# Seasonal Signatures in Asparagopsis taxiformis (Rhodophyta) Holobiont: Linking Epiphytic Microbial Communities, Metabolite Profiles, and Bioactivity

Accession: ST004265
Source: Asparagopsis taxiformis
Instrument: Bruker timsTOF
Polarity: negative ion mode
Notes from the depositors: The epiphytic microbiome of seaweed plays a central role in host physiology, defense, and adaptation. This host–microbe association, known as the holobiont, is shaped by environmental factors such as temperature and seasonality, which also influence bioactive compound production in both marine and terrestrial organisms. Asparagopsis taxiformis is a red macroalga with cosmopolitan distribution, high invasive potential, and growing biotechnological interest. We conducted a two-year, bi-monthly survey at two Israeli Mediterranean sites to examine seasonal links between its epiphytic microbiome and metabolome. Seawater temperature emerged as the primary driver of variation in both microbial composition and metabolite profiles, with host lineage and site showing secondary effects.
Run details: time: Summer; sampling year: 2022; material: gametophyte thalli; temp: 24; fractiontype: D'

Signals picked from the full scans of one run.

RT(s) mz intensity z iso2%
293 332.7188 5.8e3 - -
293 162.9806 4.8e3 - -
293 412.8526 3.7e3 - -
293 116.8935 3.3e3 - -
293 310.8389 2.1e3 - -
293 410.6876 1.5e3 - -
293 490.7653 1.4e3 - -
293 330.9295 1.3e3 - -
293 312.8371 1.2e3 - -
294 498.6862 7.0e3 - -
294 408.8566 3.6e3 - -
294 496.6887 2.3e3 - -
294 164.9778 1.5e3 - -
294 328.9307 1.2e3 - -
296 250.7538 3.0e3 - -
296 252.7521 2.3e3 - -
296 390.7652 1.9e3 - -
296 344.8996 1.7e3 - -
297 392.8445 3.2e3 - -
297 208.9281 3.1e3 - -
297 342.9012 3.0e3 - -
297 206.9301 2.2e3 - -
297 596.7407 2.0e3 - -
297 340.9041 1.6e3 - -
298 574.6861 3.4e3 - -
298 394.8423 2.2e3 - -
298 594.7435 1.6e3 - -
300 536.7017 6.2e3 - -
300 540.6980 6.0e3 - -
300 556.6747 5.3e3 - -
300 368.7460 2.9e3 - -
300 474.7508 2.7e3 - -
300 305.9640 2.6e3 - -
300 576.6835 2.0e3 - -
300 392.8270 1.9e3 - -
300 534.7024 1.8e3 - -
300 390.8468 1.7e3 - -
300 580.6111 1.6e3 - -
300 370.7432 1.6e3 - -
301 650.5984 5.8e3 - -
301 652.5968 5.2e3 - -
301 554.6771 3.5e3 - -
301 394.8242 3.4e3 - -
301 558.6730 3.3e3 - -
301 310.0937 3.1e3 - -
301 476.7480 3.0e3 - -
301 654.5940 2.7e3 - -
301 648.6010 2.6e3 - -
301 472.7525 1.7e3 - -
301 324.8364 1.3e3 - -
301 494.6741 1.3e3 - -
301 552.6798 1.3e3 - -
302 378.8285 5.0e3 - -
302 396.8213 2.1e3 - -
302 542.6943 2.0e3 - -
302 320.9634 1.7e3 - -
304 566.5966 3.9e3 - -
304 376.8313 2.7e3 - -
304 516.7440 2.1e3 - -
304 374.8357 2.1e3 - -
304 366.7480 2.0e3 - -
304 380.8268 1.9e3 - -
304 288.7368 1.8e3 - -
304 320.8405 1.8e3 - -
304 514.7432 1.6e3 - -
306 562.6002 7.1e3 - -
306 564.5979 6.8e3 - -
306 560.6020 3.8e3 - -
306 346.7789 2.5e3 - -
306 344.7807 2.5e3 - -
306 456.6754 2.1e3 - -
306 424.8511 2.0e3 - -
306 634.6213 1.5e3 - -
307 426.8495 3.5e3 - -
307 140.9194 2.7e3 - -
307 428.8476 2.1e3 - -
307 299.0443 1.8e3 - -
309 426.6655 5.4e3 - -
309 284.7346 3.6e3 - -
309 534.8250 2.4e3 - -
309 372.9751 1.8e3 - -
309 712.4504 1.6e3 - -
309 294.6897 1.2e3 - -
310 286.7341 4.1e3 - -
310 120.9095 2.7e3 - -
310 181.8425 2.4e3 - -
310 213.1498 2.4e3 - -
310 638.7520 2.2e3 - -
310 370.9761 1.6e3 - -
310 454.8019 1.6e3 - -
310 452.7030 1.5e3 - -
310 300.6836 1.2e3 - -
312 530.8126 4.4e3 - -
312 377.6722 4.4e3 - -
312 532.8130 4.1e3 - -
312 606.5099 3.2e3 - -
312 379.0409 3.0e3 - -
312 448.7702 2.9e3 - -
312 450.7680 2.5e3 - -
312 179.8445 2.3e3 - -
312 296.6882 2.2e3 - -
312 282.7355 1.7e3 - -
312 138.9404 1.5e3 - -
312 388.6391 1.3e3 - -
313 618.5262 5.6e3 - -
313 430.6960 5.0e3 - -
313 598.5173 3.4e3 - -
313 221.0674 2.5e3 - -
313 474.6055 2.0e3 - -
313 528.6628 1.9e3 - -
313 292.7473 1.8e3 - -
313 386.6873 1.5e3 - -
315 432.6940 6.9e3 - -
315 622.5218 6.0e3 - -
315 434.6918 5.3e3 - -
315 495.7570 5.1e3 - -
315 472.6077 4.2e3 - -
315 454.5971 3.4e3 - -
315 306.7615 3.4e3 - -
315 616.5281 2.9e3 - -
315 450.7046 2.3e3 - -
315 484.7370 2.1e3 - -
315 298.6861 2.0e3 - -
315 468.6114 1.8e3 - -
316 279.9151 6.4e3 - -
316 766.3613 6.0e3 - -
316 490.7797 4.6e3 - -
316 492.7787 4.2e3 - -
316 638.6139 4.1e3 - -
316 470.6096 3.9e3 - -
316 640.6126 3.8e3 - -
316 768.3590 3.1e3 - -
316 446.7728 3.0e3 - -
316 444.7753 2.9e3 - -
316 118.9116 2.8e3 - -
316 436.6891 2.6e3 - -
316 450.6007 2.3e3 - -
316 488.7815 1.9e3 - -
316 456.5942 1.9e3 - -
316 494.7770 1.6e3 - -
316 714.4475 1.5e3 - -
316 394.6798 1.5e3 - -
318 762.3653 6.2e3 - -
318 480.7410 6.1e3 1 86
318 388.6854 5.2e3 - -
318 195.1026 3.4e3 - -
318 240.0790 3.2e3 - -
318 460.7701 2.6e3 - -
318 462.7688 2.5e3 - -
318 624.5198 2.5e3 - -
318 377.8837 2.2e3 - -
318 160.9221 1.8e3 - -
318 261.0598 1.7e3 - -
318 428.6980 1.5e3 - -
318 479.7454 1.5e3 - -
318 648.6217 1.3e3 - -
320 600.7188 6.1e3 - -
320 596.7227 5.9e3 - -
320 380.8438 5.0e3 - -
320 618.6756 3.4e3 - -
320 382.8423 3.1e3 - -
320 760.3672 3.0e3 - -
320 378.8457 2.8e3 - -
320 594.7251 2.7e3 - -
320 488.7669 2.2e3 - -
320 566.7462 2.1e3 - -
320 642.6111 2.1e3 - -
320 602.7166 1.7e3 - -
320 588.6991 1.4e3 - -
321 392.6816 5.4e3 - -
321 616.6778 3.9e3 - -
321 312.7555 3.6e3 - -
321 646.6210 1.5e3 - -
322 225.1499 6.1e3 - -
322 452.5989 3.6e3 - -
322 612.7370 3.3e3 - -
322 480.7982 3.2e3 - -
322 243.1604 2.4e3 - -
322 614.7352 2.2e3 - -
322 265.1427 2.1e3 - -
322 478.7993 1.9e3 - -
322 506.7948 1.8e3 - -
322 614.6812 1.8e3 - -
322 288.7374 1.7e3 - -
322 448.7071 1.6e3 - -
322 288.9358 1.5e3 - -
322 620.6732 1.5e3 - -
324 366.9015 3.3e3 - -
324 642.5913 2.9e3 - -
324 610.7379 2.7e3 - -
324 644.5886 2.6e3 - -
324 241.0751 2.3e3 - -
324 504.7982 2.2e3 - -
324 368.8993 2.1e3 - -
324 290.7490 1.9e3 - -
324 432.7564 1.3e3 - -
325 640.5968 5.8e3 - -
325 634.6028 5.4e3 - -
325 422.7348 4.2e3 - -
325 440.1814 2.4e3 - -
325 364.9024 2.1e3 - -
325 500.1244 1.7e3 - -
325 224.8758 1.5e3 - -
326 478.7630 5.3e3 - -
326 476.7650 4.5e3 - -
326 424.7339 2.9e3 - -
326 544.5898 2.3e3 - -
326 516.7403 2.1e3 - -
326 514.7407 1.9e3 - -
326 350.8511 1.6e3 - -
326 420.8110 1.6e3 - -
328 484.6713 6.9e3 - -
328 480.6756 6.2e3 - -
328 596.6870 4.7e3 - -
328 375.1007 2.6e3 - -
328 486.6690 2.3e3 - -
328 478.6782 1.9e3 - -
328 526.6677 1.6e3 - -
328 354.8471 1.6e3 - -
328 255.2336 1.1e3 - -
329 598.6849 6.9e3 - -
329 662.6192 5.8e3 - -
329 600.6826 4.4e3 - -
329 270.8259 4.0e3 - -
329 266.8299 4.0e3 - -
329 504.6791 2.1e3 - -
329 600.6185 1.7e3 - -
329 594.6898 1.4e3 - -
331 612.7000 5.6e3 - -
331 164.0719 4.3e3 - -
331 614.6974 3.8e3 - -
331 610.7025 3.7e3 - -
331 138.9398 1.7e3 - -
331 398.8540 1.6e3 - -
331 654.6275 1.6e3 - -
333 656.6258 5.0e3 - -
333 518.7479 3.9e3 - -
333 522.7462 3.4e3 - -
333 568.5943 1.5e3 - -
333 241.1448 1.4e3 - -
333 646.6039 1.3e3 - -
334 103.0038 7.0e3 - -
334 257.9424 6.8e3 - -
334 382.8230 5.8e3 - -
334 309.1711 5.4e3 - -
334 490.5958 5.4e3 - -
334 520.7470 5.2e3 - -
334 424.8517 5.1e3 - -
334 428.8474 4.5e3 - -
334 480.7599 4.0e3 - -
334 544.6742 3.5e3 - -
334 354.7197 3.4e3 - -
334 356.7185 3.3e3 - -
334 546.6710 3.0e3 - -
334 400.8525 2.8e3 - -
334 516.7470 2.4e3 - -
334 524.7577 2.3e3 - -
334 492.7339 2.1e3 - -
334 402.8499 1.8e3 - -
334 242.8304 1.8e3 - -
334 454.6564 1.7e3 - -
334 518.6731 1.4e3 - -
336 582.6258 6.8e3 - -
336 496.7304 6.4e3 - -
336 476.7208 5.0e3 - -
336 494.7314 4.7e3 - -
336 566.5957 4.2e3 - -
336 580.6280 3.8e3 - -
336 586.6207 3.7e3 - -
336 524.6681 3.4e3 - -
336 480.7179 3.3e3 - -
336 666.7470 2.8e3 - -
336 440.6809 2.7e3 - -
336 548.6687 2.6e3 - -
336 182.9889 1.3e3 - -
336 516.6814 1.1e3 - -
337 478.7191 6.0e3 - -
337 522.6689 4.6e3 - -
337 592.6098 4.2e3 - -
337 388.8512 4.0e3 - -
337 560.6021 3.8e3 - -
337 404.7449 3.7e3 - -
337 398.7507 3.6e3 - -
337 472.7714 3.5e3 - -
337 442.6778 3.3e3 - -
337 514.6824 3.2e3 - -
337 282.8438 3.2e3 - -
337 502.6427 3.1e3 - -
337 520.6703 3.1e3 - -
337 390.8478 2.5e3 - -
337 494.6532 2.4e3 - -
337 664.7484 2.4e3 - -
337 590.6105 2.2e3 - -
337 554.6929 1.7e3 - -
337 280.8455 1.5e3 - -
339 208.0616 6.0e3 - -
339 512.6838 4.6e3 - -
339 510.6856 3.1e3 - -
339 244.8282 3.0e3 - -
339 884.3516 2.5e3 - -
339 466.7791 1.9e3 - -
339 467.7806 1.7e3 - -
339 474.7227 1.6e3 - -
339 246.8262 1.6e3 - -
339 292.8458 1.5e3 - -
339 456.6578 1.4e3 - -
341 838.3631 6.4e3 - -
341 468.7773 5.5e3 1 98
341 840.3625 5.4e3 - -
341 836.3651 5.3e3 - -
341 504.5985 3.0e3 - -
341 842.3590 2.8e3 - -
341 886.3496 2.8e3 - -
341 882.3539 2.0e3 - -
341 630.5078 2.0e3 - -
343 416.9024 6.8e3 - -
343 195.1393 4.8e3 - -
343 418.7146 3.6e3 - -
343 688.6169 3.3e3 - -
343 478.7428 3.1e3 - -
343 686.6182 2.9e3 - -
343 610.7196 2.7e3 - -
343 469.6897 2.5e3 - -
343 536.6833 2.5e3 - -
343 336.8547 2.4e3 - -
343 420.7130 2.1e3 - -
343 389.7627 1.8e3 - -
343 250.7539 1.8e3 - -
343 690.6141 1.6e3 - -
343 252.7513 1.6e3 - -
343 312.8366 1.6e3 - -
343 333.2071 1.5e3 - -
344 412.9065 6.8e3 - -
344 632.6833 5.0e3 - -
344 320.9637 4.5e3 - -
344 634.6799 4.3e3 - -
344 684.6210 1.9e3 - -
344 690.6469 1.8e3 - -
344 636.6772 1.8e3 - -
344 692.6442 1.7e3 - -
344 161.1003 1.5e3 - -
344 622.6029 1.5e3 - -
346 596.7050 6.4e3 - -
346 514.7811 5.1e3 - -
346 594.7075 4.8e3 - -
346 516.7795 4.8e3 - -
346 418.8409 4.7e3 - -
346 598.7034 4.3e3 - -
346 536.5848 4.0e3 - -
346 716.5261 3.9e3 - -
346 243.1604 3.3e3 - -
346 582.6944 3.2e3 - -
346 253.1084 2.4e3 - -
346 512.7823 1.9e3 - -
346 261.0047 1.9e3 - -
346 592.7104 1.7e3 - -
346 588.5986 1.6e3 - -
346 586.6010 1.6e3 - -
348 550.8355 6.5e3 - -
348 532.7732 6.0e3 - -
348 528.6791 5.1e3 - -
348 530.7754 4.8e3 - -
348 718.5238 4.7e3 - -
348 526.6804 4.2e3 - -
348 530.6779 3.8e3 - -
348 720.5216 3.5e3 - -
348 580.6963 3.4e3 - -
348 596.6069 3.0e3 - -
348 390.7470 2.9e3 - -
348 538.8014 1.9e3 - -
348 676.5000 1.8e3 - -
348 678.4967 1.6e3 - -
348 454.7593 1.3e3 - -
348 558.6052 1.2e3 - -
349 556.8294 6.1e3 - -
349 630.6886 4.3e3 - -
349 388.7491 3.2e3 - -
349 237.1498 3.1e3 - -
349 604.6404 2.9e3 - -
349 550.5876 2.7e3 - -
349 532.6928 1.6e3 - -
351 468.6594 7.0e3 - -
351 167.1077 6.9e3 - -
351 628.6947 5.5e3 - -
351 448.8257 4.9e3 - -
351 446.8276 4.5e3 - -
351 312.8912 4.4e3 - -
351 594.5785 4.3e3 - -
351 580.6769 4.0e3 - -
351 592.5804 3.8e3 - -
351 626.6958 3.5e3 - -
351 750.5310 3.5e3 - -
351 149.0973 3.4e3 - -
351 311.1871 3.3e3 - -
351 566.7322 3.3e3 - -
351 610.6339 3.1e3 - -
351 748.5342 2.9e3 - -
351 183.1029 2.9e3 - -
351 616.5931 2.6e3 - -
351 605.6420 2.2e3 - -
